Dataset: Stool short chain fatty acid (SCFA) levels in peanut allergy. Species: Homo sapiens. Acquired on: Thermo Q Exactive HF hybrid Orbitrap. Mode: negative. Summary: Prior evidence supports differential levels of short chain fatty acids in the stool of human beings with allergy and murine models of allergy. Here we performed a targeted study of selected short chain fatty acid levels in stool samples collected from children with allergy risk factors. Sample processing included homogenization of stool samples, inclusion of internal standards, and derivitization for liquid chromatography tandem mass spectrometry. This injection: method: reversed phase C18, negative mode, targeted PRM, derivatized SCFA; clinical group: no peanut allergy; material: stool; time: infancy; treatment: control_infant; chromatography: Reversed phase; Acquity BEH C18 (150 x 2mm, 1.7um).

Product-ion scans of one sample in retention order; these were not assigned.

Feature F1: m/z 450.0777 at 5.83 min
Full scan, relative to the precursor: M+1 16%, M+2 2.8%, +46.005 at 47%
248.0315	999
364.0789	852
178.0256	409
382.0894	370
246.0517	336
111.0074	268
290.0423	260
137.0346	123
109.0158	116
161.0354	111
139.0865	94
124.8635	91
391.9805	89
72.9393	80

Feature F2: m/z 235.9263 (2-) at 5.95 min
103.9192	999
87.9242	561
146.9377	433
102.9480	336
88.9319	188
106.9427	135
164.9304	134
145.9299	130
101.9401	89
123.9455	87
190.9284	76
90.9477	66
105.9349	65
104.9269	49
230.6299	41

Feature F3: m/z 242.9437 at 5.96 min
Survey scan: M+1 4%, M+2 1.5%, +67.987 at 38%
174.9556	999
146.9604	713
118.9651	45

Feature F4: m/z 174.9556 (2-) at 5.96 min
146.9604	999
118.9653	183
174.9554	101

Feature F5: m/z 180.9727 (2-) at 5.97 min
136.9827	999
112.9846	769
92.9927	351
180.9730	260
83.0240	131

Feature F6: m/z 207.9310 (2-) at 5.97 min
103.9192	999
87.9243	789
179.9359	231
123.9454	169
105.9350	139
104.9269	124
106.9426	99
118.9427	82
88.9323	72
61.9872	56
162.9330	46
97.5779	42
101.9394	41

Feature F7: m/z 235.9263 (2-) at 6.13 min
103.9192	999
87.9242	563
146.9376	429
102.9477	388
88.9322	204
145.9300	188
190.9288	134
101.9395	131
164.9298	120
106.9425	109
90.9476	67
123.9449	65
105.9345	62
104.9271	46

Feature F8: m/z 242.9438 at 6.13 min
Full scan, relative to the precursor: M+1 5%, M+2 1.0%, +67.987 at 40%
174.9556	999
146.9604	728
118.9655	60

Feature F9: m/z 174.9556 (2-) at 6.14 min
146.9604	999
118.9653	216
174.9555	109

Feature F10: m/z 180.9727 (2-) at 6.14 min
136.9828	999
112.9846	769
92.9928	345
180.9730	272
83.0240	120

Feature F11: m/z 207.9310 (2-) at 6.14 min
103.9192	999
87.9243	732
179.9360	255
123.9455	143
104.9270	113
105.9348	108
106.9426	97
61.9871	55
145.9296	47
88.9318	46
118.9422	43
166.8716	41
51.1833	41

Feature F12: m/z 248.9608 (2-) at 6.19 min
112.9846	999

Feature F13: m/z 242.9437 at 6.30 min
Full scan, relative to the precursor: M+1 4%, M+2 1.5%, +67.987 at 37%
174.9554	999
146.9603	655

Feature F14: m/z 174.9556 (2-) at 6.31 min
146.9603	999
118.9653	195
174.9556	101

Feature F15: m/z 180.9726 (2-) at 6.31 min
136.9827	999
112.9846	812
92.9927	318
180.9731	220
83.0241	145

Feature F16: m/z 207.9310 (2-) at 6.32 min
103.9192	999
87.9243	705
179.9359	244
104.9267	125
123.9452	112
105.9348	97
88.9318	76
106.9423	73
118.9426	72
145.9291	40

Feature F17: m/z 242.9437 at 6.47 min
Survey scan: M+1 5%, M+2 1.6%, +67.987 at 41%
174.9555	999
146.9604	646
118.9649	44

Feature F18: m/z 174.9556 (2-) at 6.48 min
146.9603	999
118.9653	211
174.9556	109

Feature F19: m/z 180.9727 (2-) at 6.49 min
136.9827	999
112.9846	810
92.9927	338
180.9730	227
83.0240	127

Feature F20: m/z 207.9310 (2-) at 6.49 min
103.9192	999
87.9242	821
179.9362	252
123.9456	173
105.9346	131
104.9270	128
106.9425	82
88.9320	75
61.9871	70
145.9290	46
90.9476	45

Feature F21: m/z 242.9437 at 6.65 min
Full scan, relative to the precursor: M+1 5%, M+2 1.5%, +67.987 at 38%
174.9555	999
146.9603	660
118.9652	59

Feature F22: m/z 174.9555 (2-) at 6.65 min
146.9603	999
118.9652	197
174.9556	90

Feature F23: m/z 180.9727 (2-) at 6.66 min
136.9828	999
112.9846	728
92.9927	332
180.9731	239
83.0240	112

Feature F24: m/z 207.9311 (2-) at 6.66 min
103.9192	999
87.9242	793
179.9357	251
123.9452	159
105.9349	101
88.9317	82
104.9268	80
106.9428	78
118.9424	69
57.2335	41

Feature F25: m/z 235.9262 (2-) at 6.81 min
103.9192	999
87.9242	566
146.9379	415
102.9477	340
88.9320	210
164.9306	158
101.9397	131
145.9296	131
190.9270	119
106.9424	98
105.9347	84
90.9475	83
123.9452	65
104.9269	55

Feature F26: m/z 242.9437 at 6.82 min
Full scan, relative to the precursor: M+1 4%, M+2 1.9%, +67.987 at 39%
174.9556	999
146.9604	643
118.9650	58

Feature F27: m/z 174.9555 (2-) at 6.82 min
146.9604	999
118.9653	206
174.9556	105

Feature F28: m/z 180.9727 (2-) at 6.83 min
136.9827	999
112.9846	731
92.9927	321
180.9731	203
83.0241	110

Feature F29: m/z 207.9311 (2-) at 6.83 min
103.9192	999
87.9242	868
179.9359	228
104.9271	115
123.9452	113
105.9349	111
106.9426	96
61.9872	70
118.9431	51
90.9478	50
51.8443	44
101.9402	43
145.9300	42
110.3538	41

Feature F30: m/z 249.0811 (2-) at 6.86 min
213.1039	999
112.9846	571
137.0348	91
170.0973	88

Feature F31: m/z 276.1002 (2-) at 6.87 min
61.9872	999

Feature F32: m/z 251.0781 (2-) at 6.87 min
213.1040	999
137.0346	91
170.0975	67
153.0519	44

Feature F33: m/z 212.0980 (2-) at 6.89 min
212.0977	999
137.0348	405
169.0914	274
153.0521	121
168.0853	104
152.0456	38
138.0414	27
122.0237	25
170.0979	21
194.0880	21

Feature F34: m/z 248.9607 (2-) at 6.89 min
213.1040	999
112.9847	215
137.0348	84
170.0978	81

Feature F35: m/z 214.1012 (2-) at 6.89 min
138.0387	999
171.1013	925
170.0957	519
137.0348	515
154.0561	310
153.0518	177
196.0976	98
139.0446	87
169.0914	80
123.0274	76
167.1061	67
195.0903	60
108.0398	43

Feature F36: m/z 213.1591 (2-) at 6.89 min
137.0348	999
170.0977	555
153.0520	298
169.0914	253
138.0410	71
107.0363	64
122.0235	61
195.0934	58
166.1029	40

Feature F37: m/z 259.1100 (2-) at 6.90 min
213.1035	999
96.4839	114
161.5489	99
76.0040	98
164.3730	96
76.6960	95
76.2207	89
140.7572	88
69.6988	87
67.9364	86
75.2605	79

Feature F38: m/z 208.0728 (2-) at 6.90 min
208.0725	999
137.0347	522
165.0663	438
152.0458	248
190.0616	39
122.0237	30
107.0366	23

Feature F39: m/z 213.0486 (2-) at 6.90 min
137.0348	999
170.0977	760
153.0520	368
169.0915	302
138.0409	94
195.0932	58
122.0242	49
107.0367	47
166.1026	41

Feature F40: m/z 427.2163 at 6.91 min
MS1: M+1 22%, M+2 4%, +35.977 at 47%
213.1040	999
267.3234	112
310.3253	96
53.0553	95
99.1309	90
128.0592	86
137.0356	84

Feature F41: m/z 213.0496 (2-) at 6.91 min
137.0348	999
170.0976	730
153.0519	311
169.0914	305
138.0412	92
122.0241	68
195.0929	59
166.1029	52

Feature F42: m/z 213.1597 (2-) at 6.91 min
137.0348	999
170.0977	562
153.0520	306
169.0915	261
138.0412	74
107.0365	50
166.1030	41
122.0242	41

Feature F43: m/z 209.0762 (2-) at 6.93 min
209.0760	999
166.0698	327
138.0385	266
137.0346	165
153.0497	125
152.0458	66
165.0664	49
191.0647	30

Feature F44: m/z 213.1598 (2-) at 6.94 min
137.0348	999
170.0978	690
153.0520	339
169.0915	210
138.0410	74
122.0233	61
107.0364	54
150.0191	47
195.0923	41
166.1024	41
200.5050	40

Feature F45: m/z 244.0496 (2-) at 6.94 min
208.0725	999
137.0354	114
165.0664	111
208.0931	81
73.3587	48
105.5461	43

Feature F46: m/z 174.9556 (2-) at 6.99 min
146.9604	999
118.9653	205
174.9556	106

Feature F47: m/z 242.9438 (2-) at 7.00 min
174.9555	999
146.9604	592
118.9651	59

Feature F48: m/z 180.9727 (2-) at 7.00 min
136.9827	999
112.9846	746
92.9928	332
180.9731	201
83.0240	80
92.9189	40

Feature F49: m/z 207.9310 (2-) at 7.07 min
103.9192	999
87.9242	813
137.0349	473
165.0661	376
179.9353	265
152.0456	225
123.9455	158
105.9350	109
104.9269	95
118.9424	93
88.9320	53
106.9428	51
108.3862	47
199.4781	44
116.3717	42
69.4259	41
226.7771	40
117.6774	40

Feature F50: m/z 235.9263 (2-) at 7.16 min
103.9192	999
87.9242	599
146.9380	470
102.9478	350
164.9299	141
145.9301	139
88.9319	139
106.9424	110
190.9278	88
101.9398	87
123.9455	76
90.9479	64
104.9274	63
105.9347	45

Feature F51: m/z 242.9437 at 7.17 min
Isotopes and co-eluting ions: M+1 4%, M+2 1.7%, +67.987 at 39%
174.9556	999
146.9604	748
118.9655	61

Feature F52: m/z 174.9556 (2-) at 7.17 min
146.9604	999
118.9652	198
174.9556	100

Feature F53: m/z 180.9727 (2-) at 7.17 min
136.9828	999
112.9846	775
92.9928	347
180.9732	254
83.0240	119

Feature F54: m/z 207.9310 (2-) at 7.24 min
103.9192	999
87.9242	789
179.9348	205
123.9455	155
104.9269	145
105.9348	91
165.0665	89
137.0346	80
106.9425	74
152.0455	69

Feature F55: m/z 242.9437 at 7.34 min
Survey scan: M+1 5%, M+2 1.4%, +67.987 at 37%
174.9555	999
146.9604	671
118.9655	49

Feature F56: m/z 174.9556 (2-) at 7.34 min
146.9603	999
118.9653	188
174.9556	118

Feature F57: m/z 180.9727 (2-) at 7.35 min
136.9828	999
112.9846	711
92.9927	340
180.9731	224
83.0239	80

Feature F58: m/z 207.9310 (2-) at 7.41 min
103.9193	999
87.9242	760
179.9353	283
123.9457	136
104.9270	112
105.9350	108
106.9426	78
88.9319	70
165.0656	49
145.9296	45
126.7201	45
87.1373	44
118.9428	43

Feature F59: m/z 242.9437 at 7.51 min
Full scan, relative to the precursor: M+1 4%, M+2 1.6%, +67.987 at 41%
174.9555	999
146.9604	706

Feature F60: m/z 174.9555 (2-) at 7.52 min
146.9603	999
118.9653	190
174.9555	108

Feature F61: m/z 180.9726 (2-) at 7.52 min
136.9827	999
112.9846	753
92.9927	367
180.9732	221
83.0238	78

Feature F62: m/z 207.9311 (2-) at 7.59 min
103.9193	999
87.9243	818
179.9361	286
123.9454	151
104.9271	121
105.9348	95
106.9425	87
137.0350	78
88.9317	75
90.9476	52
118.9425	50
61.9872	47
219.5037	46
61.9564	46
216.7973	43
162.9323	42
85.9290	41
90.0334	41

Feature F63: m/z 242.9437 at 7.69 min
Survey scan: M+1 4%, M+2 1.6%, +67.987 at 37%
174.9555	999
146.9604	660
118.9653	52

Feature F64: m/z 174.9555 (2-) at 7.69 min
146.9604	999
118.9653	198
174.9556	103

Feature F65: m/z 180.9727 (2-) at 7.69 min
136.9828	999
112.9846	724
92.9928	352
180.9732	226
83.0239	76

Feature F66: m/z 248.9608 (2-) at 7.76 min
112.9847	999

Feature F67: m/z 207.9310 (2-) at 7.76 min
103.9192	999
87.9243	790
179.9359	293
123.9454	155
104.9269	96
105.9348	85
106.9426	85
118.9429	67
140.3990	55
90.6998	44
161.6233	41
162.2869	40

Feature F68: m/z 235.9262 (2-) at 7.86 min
103.9192	999
87.9242	509
146.9378	421
102.9477	277
88.9320	160
164.9298	139
145.9303	139
106.9425	120
190.9272	117
101.9399	97
90.9476	82
105.9351	77
123.9449	68

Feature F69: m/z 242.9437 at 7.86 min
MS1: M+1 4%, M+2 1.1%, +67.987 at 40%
174.9555	999
146.9604	718
118.9654	55

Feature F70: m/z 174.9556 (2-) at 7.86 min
146.9604	999
118.9653	206
174.9556	104

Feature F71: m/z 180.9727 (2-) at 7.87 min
136.9828	999
112.9846	765
92.9927	368
180.9730	237
83.0239	65

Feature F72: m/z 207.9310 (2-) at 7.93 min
103.9192	999
87.9242	741
179.9361	286
123.9459	179
104.9273	130
105.9352	119
118.9435	93
106.9425	79
88.9321	53
145.9301	45
69.4934	44
128.6838	44

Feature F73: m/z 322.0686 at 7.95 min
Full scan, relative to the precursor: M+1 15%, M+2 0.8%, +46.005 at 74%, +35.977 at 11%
248.0315	999
111.0078	455
178.0255	335
122.0240	150
137.0346	137
262.0468	123
150.0184	91
220.0364	70
280.0580	66

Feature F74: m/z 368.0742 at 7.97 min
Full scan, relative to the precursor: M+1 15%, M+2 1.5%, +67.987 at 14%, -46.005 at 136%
248.0309	999
147.6116	248
56.6677	220
